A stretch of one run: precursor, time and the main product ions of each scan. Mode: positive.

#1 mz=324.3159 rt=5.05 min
strong (>30%): 324.3150
medium (5-30%): 71.0518 83.0530 88.0806 97.0715 114.0641 142.0982 156.1155 170.1326 184.1492 198.1662 212.1830 240.2163 254.2328 284.2824
weak (<5%): 69.0367 81.0380 86.0281 95.0550 97.0355 100.0462 107.0571 109.0742 111.0515 111.0900 121.0740 128.0804 135.0916 144.1146 149.1082 157.1189 219.1925 226.2000 268.2485 282.2646 285.2859

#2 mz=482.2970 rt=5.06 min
strong (>30%): 364.3127 400.2908 402.2887
medium (5-30%): 365.3159 401.2941 403.2917 482.2961
weak (<5%): 446.3190

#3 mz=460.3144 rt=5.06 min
strong (>30%): 364.3127 400.2912 402.2890 428.2867
medium (5-30%): 102.0624 162.0904 365.3161 392.3090 401.2945 403.2922 429.2899 430.2840
weak (<5%): 130.0609 144.0779 386.2759 393.3124 431.2873 460.3143

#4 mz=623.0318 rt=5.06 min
strong (>30%): 477.9857 540.0040 623.0317
medium (5-30%): 289.9314 331.9434 351.9510 393.9635 413.9707 415.9660 455.9830 457.9794 475.9891 541.0057 558.0146
weak (<5%): 269.9226 353.9451 395.9581 478.9840

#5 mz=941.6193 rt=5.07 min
strong (>30%): 400.2911 446.3194 482.2968 484.2949
medium (5-30%): 364.3132 401.2948 402.2889 447.3224 483.3004 485.2977
weak (<5%): 403.2907

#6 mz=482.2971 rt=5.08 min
strong (>30%): 364.3130 400.2910 402.2891
medium (5-30%): 365.3166 401.2945 403.2921 446.3185 482.2966

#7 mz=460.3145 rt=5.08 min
strong (>30%): 364.3129 400.2909 402.2887 428.2869
medium (5-30%): 102.0621 144.0784 162.0902 365.3158 392.3089 401.2943 403.2919 429.2911 430.2851 460.3143
weak (<5%): 386.2746 393.3126 431.2876

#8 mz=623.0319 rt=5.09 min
strong (>30%): 477.9847 540.0044 623.0319
medium (5-30%): 289.9314 331.9434 351.9518 393.9639 413.9710 415.9662 455.9829 457.9789 475.9900 541.0059 558.0153
weak (<5%): 269.9231 353.9459 478.9833

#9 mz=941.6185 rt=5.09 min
strong (>30%): 400.2916 446.3190 482.2970 484.2955
medium (5-30%): 364.3126 401.2959 402.2896 447.3228 483.3002 485.2990
weak (<5%): 365.3164 403.2903 448.3260

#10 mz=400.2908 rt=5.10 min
strong (>30%): 364.3128 400.2908
medium (5-30%): 119.0585 362.2375 365.3159
weak (<5%): 88.0804 95.0556 102.0631 105.0419 109.0713 111.0900 113.0546 121.0376 121.0753 123.0909 133.0757 135.0919 142.1010 143.0654 144.0553 145.0797 147.0918 149.1100 160.0975 171.0965 173.0755 177.1072 193.1758 200.1436 201.1087 384.3154 398.2225 398.3763

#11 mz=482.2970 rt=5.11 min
strong (>30%): 364.3128 400.2909
medium (5-30%): 365.3166 401.2944 402.2890 446.3189
weak (<5%): 366.3190 403.2916 447.3206 482.2952

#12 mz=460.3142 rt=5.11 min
strong (>30%): 364.3125 392.3089 400.2907
medium (5-30%): 102.0621 144.0777 162.0902 365.3161 393.3120 401.2939 402.2889 428.2869 429.2904 430.2848
weak (<5%): 130.0609 350.2988 366.3194 403.2920 424.3372 460.3133

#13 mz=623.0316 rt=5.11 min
strong (>30%): 477.9850 540.0038 623.0317
medium (5-30%): 289.9299 331.9439 351.9502 393.9635 413.9699 415.9669 455.9821 475.9889 541.0065 558.0145
weak (<5%): 353.9468 457.9797

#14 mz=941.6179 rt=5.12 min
strong (>30%): 446.3193 482.2971
medium (5-30%): 364.3129 400.2914 401.2945 402.2894 447.3226 483.3001 484.2950 485.2989
weak (<5%): 365.3171 448.3246

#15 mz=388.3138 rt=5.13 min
strong (>30%): 105.0411
medium (5-30%): 81.0375 83.0537 95.0555 97.0708 106.0446 109.0733 122.0702 123.0897 148.0525 149.0013 356.2863 388.3167
weak (<5%): 67.0199 69.0353 79.0227 91.0233 93.0385 103.0259 110.0768 130.0390 133.0773 135.0937 149.0552 151.1243 165.1425 190.1019 191.1611 239.2222 328.2916 386.3718

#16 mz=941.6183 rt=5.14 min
strong (>30%): 400.2911 446.3192 482.2971 484.2944
medium (5-30%): 364.3128 401.2942 402.2899 447.3221 483.3004 485.2984
weak (<5%): 365.3167 403.2929 448.3263

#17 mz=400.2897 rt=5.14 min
strong (>30%): 364.3121 400.2900
medium (5-30%): 365.3124
weak (<5%): 95.0563 119.0562 131.0619 135.0917 144.0572 157.0800 158.0855 159.0919 173.0767 177.1078 189.1051 197.1138 217.1467 362.2453 366.3172 381.2750 381.3098 397.3135 398.2778 398.3125

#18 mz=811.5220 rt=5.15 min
strong (>30%): 737.4472 738.4510 811.5202
medium (5-30%): 243.0675 347.2444 400.2914 410.2973 413.2117 441.2047 446.3171 453.2046 482.2991 484.2958 495.2914 496.2960 509.2677 511.2867 525.2976 527.2863 569.2866 597.3254 598.3267 653.3931 681.4202 695.4353 739.4665 793.5107 794.5099
weak (<5%): 434.2539 454.2121 483.3015 526.3027 584.3130 667.4029 725.4508 728.4348

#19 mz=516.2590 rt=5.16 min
strong (>30%): 398.2755 434.2531 436.2506
medium (5-30%): 399.2783 400.2737 435.2569 437.2541 480.2809 516.2580
weak (<5%): 401.2764 438.2488 482.2786

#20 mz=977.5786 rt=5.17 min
strong (>30%): 446.3189 482.2964 516.2590
medium (5-30%): 364.3130 400.2914 434.2545 436.2515 447.3221 480.2798 483.2999 484.2947 517.2617 518.2565 519.2614
weak (<5%): 365.3162 398.2739 401.2923 402.2897 435.2563 437.2544 448.3247 485.2992 520.2563

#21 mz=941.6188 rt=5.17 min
strong (>30%): 446.3198 482.2979
medium (5-30%): 364.3127 400.2910 447.3221 483.3011 484.2978 516.2566
weak (<5%): 365.3180 402.2880 434.2514 448.3235 518.2549

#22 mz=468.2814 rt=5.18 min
strong (>30%): 432.3031 468.2825
medium (5-30%): 400.2745 401.2840 433.3034 436.2558 465.3358
weak (<5%): 81.0367 364.3106 372.2393 433.1905 434.3138 466.3605 466.4105

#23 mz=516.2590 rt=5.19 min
strong (>30%): 398.2752 434.2531 436.2508
medium (5-30%): 399.2787 400.2731 435.2566 437.2542 438.2486 480.2801 516.2579
weak (<5%): 401.2766 482.2783

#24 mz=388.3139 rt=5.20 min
strong (>30%): 95.0552 105.0413
medium (5-30%): 81.0386 106.0446 109.0731 122.0697 123.0906 137.1076 148.0520 356.2824 388.3143
weak (<5%): 67.0196 69.0364 79.0219 83.0551 97.0726 110.0733 120.0542 121.0752 133.0790 135.0909 145.0771 148.9991 151.1248 159.0945 160.0985 173.1182 187.1293 190.1085 217.1771 225.0288 232.1532 310.2984 357.2872 386.2543 386.3725

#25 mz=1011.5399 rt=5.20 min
strong (>30%): 434.2537 516.2592 518.2566
medium (5-30%): 398.2764 435.2555 436.2514 437.2537 480.2809 517.2623 519.2595 520.2561
weak (<5%): 438.2485 481.2849 482.2794

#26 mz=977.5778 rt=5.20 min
strong (>30%): 446.3195 516.2588
medium (5-30%): 364.3136 365.3174 434.2534 436.2505 447.3218 480.2809 481.2439 482.2957 483.2979 484.2992 517.2609 518.2561 519.2580 520.2551
weak (<5%): 398.2758 400.2906 435.2604 437.2582 448.3275 485.2940

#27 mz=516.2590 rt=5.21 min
strong (>30%): 398.2753 434.2532 436.2509
medium (5-30%): 399.2782 400.2733 435.2570 437.2538 438.2499 480.2801 516.2584
weak (<5%): 401.2760 482.2788

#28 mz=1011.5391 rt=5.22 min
strong (>30%): 434.2538 516.2592 518.2568
medium (5-30%): 398.2752 435.2572 436.2504 437.2544 480.2814 517.2631 519.2596 520.2543
weak (<5%): 438.2498 481.2839 482.2814

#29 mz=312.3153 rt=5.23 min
strong (>30%): 256.2493 312.3146
medium (5-30%): 242.2325 257.2516
weak (<5%): 88.0451 102.0619 116.0798 130.0966 144.1141 158.1305 243.2361 310.2996

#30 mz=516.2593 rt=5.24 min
strong (>30%): 398.2753 434.2534 436.2508
medium (5-30%): 399.2787 400.2733 435.2568 437.2545 480.2809 516.2589
weak (<5%): 401.2772 438.2487 482.2790

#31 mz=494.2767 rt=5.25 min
strong (>30%): 398.2753 434.2532 436.2506 462.2490
medium (5-30%): 102.0623 144.0782 162.0903 399.2783 400.2735 426.2713 428.2674 435.2569 437.2537 463.2519 464.2469 494.2769
weak (<5%): 130.0610 401.2749 420.2379 427.2740 438.2494 465.2501

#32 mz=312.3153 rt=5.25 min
strong (>30%): 256.2494 312.3147
medium (5-30%): 102.0623 242.2323 257.2525
weak (<5%): 88.0446 116.0801 310.3000

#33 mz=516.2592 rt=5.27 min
strong (>30%): 398.2749 434.2532 436.2508
medium (5-30%): 399.2785 400.2733 435.2567 437.2538 438.2496 480.2806 516.2582
weak (<5%): 401.2752 481.2848 482.2794

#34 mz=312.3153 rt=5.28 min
strong (>30%): 256.2490 312.3147
medium (5-30%): 88.0447 102.0629 242.2316 257.2525

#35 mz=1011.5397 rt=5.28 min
strong (>30%): 434.2522 516.2592 518.2554
medium (5-30%): 398.2743 435.2550 436.2498 437.2534 438.2499 480.2822 481.2847 482.2757 517.2628 519.2585 520.2538
weak (<5%): 399.2711 400.2719 521.2533

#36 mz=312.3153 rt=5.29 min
strong (>30%): 256.2493 312.3151
medium (5-30%): 88.0451 102.0622 257.2521
weak (<5%): 116.0797 242.2318

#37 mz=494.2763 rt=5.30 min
strong (>30%): 398.2751 434.2529 436.2513 462.2475
medium (5-30%): 102.0636 144.0778 162.0908 378.3330 399.2771 400.2725 420.2376 426.2704 427.2765 428.2684 435.2544 437.2537 438.2535 463.2560 464.2462 465.2483 494.2715
weak (<5%): 97.0720 107.0594 109.0734 130.0591 139.0867 143.0718 149.0233 173.0721 363.2164 401.2729 408.2987 422.2360 451.3249 491.3047 492.3696

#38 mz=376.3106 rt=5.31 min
strong (>30%): 376.3095
medium (5-30%): 106.0434 135.0947 157.0795 184.1142
weak (<5%): 105.0406 121.0737 147.0948

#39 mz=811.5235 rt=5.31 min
strong (>30%): 495.2898 709.4148 710.4188 811.5221
medium (5-30%): 409.3246 496.2941 497.2997 569.2898 584.3106 637.3934 638.4064 653.3896 697.4156 711.4194 737.4523 793.5110
weak (<5%): 185.0205 210.1318 237.0912 237.2039 311.2486 312.2524 321.1953 434.2519 455.1822 461.3016 473.3106 511.2873 544.2785 547.3690 570.2930 654.3903 668.4053 794.5101 795.5144 809.4935

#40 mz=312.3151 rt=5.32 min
strong (>30%): 256.2491 312.3152
medium (5-30%): 88.0446 102.0619 257.2519
weak (<5%): 116.0807 130.0967

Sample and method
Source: Moorena bouillonii
Instrument: impact HD
Study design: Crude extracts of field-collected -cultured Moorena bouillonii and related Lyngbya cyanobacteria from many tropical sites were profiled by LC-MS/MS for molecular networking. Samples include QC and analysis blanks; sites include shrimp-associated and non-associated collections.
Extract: dichloromethane-methanol (2:1)
Shrimp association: shrimp
Material: cyanobacterial biomass
Latitude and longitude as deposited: 16.85 N, 112.35 E
Setting: Paracel Islands
Title: Moorena bouillonii extracts
Accession: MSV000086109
